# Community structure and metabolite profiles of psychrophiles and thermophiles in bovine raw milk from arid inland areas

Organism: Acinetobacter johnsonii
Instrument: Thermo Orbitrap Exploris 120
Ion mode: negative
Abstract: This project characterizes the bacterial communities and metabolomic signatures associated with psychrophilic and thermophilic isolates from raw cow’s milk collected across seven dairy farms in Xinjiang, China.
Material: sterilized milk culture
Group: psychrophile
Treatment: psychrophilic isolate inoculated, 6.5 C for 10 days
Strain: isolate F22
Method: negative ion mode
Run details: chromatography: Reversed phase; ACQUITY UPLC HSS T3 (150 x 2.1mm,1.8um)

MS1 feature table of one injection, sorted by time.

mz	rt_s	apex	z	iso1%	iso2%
148.9501	297	1.1e4	-	-	-
541.1626	297	9.7e3	-	-	-
387.9708	297	1.2e4	-	-	-
141.9217	297	1.1e4	-	-	-
859.6856	297	9.6e3	-	-	-
273.8837	298	8.9e4	-	-	-
118.9272	298	6.9e4	-	-	-
339.1644	298	2.4e4	-	-	-
593.1396	298	2.3e4	-	-	-
178.9494	298	9.8e3	-	-	-
507.1032	298	6.3e4	-	-	-
545.1221	298	2.8e4	-	-	-
247.0303	298	1.6e4	-	-	-
645.0480	298	1.2e4	-	-	-
521.0667	298	9.6e3	-	-	-
372.9023	298	9.6e3	-	-	-
314.9398	298	9.2e4	1	15	90
607.0291	298	3.6e4	-	-	-
165.0562	298	3.5e4	-	-	-
318.9337	298	3.0e4	-	-	-
570.0988	298	1.7e4	-	-	-
339.7971	298	1.1e4	-	-	-
154.9661	298	9.5e3	-	-	-
210.9889	298	1.2e4	-	-	-
623.2416	299	2.1e4	1	59	-
297.1174	299	4.3e4	-	-	-
402.9301	299	1.2e4	-	-	-
158.0099	299	1.0e4	-	-	-
251.1660	299	3.5e4	-	-	-
325.2030	299	1.3e4	-	-	-
340.9591	299	1.3e4	-	-	-
420.8647	299	9.8e3	-	-	-
176.8954	300	3.5e4	-	-	-
355.1956	300	3.2e4	-	-	-
338.7959	300	1.6e4	-	-	-
341.1097	300	1.2e4	-	-	-
270.8896	300	2.5e4	-	-	-
115.0041	300	1.7e4	-	-	-
290.8946	300	1.5e4	-	-	-
199.0982	300	1.3e4	-	-	-
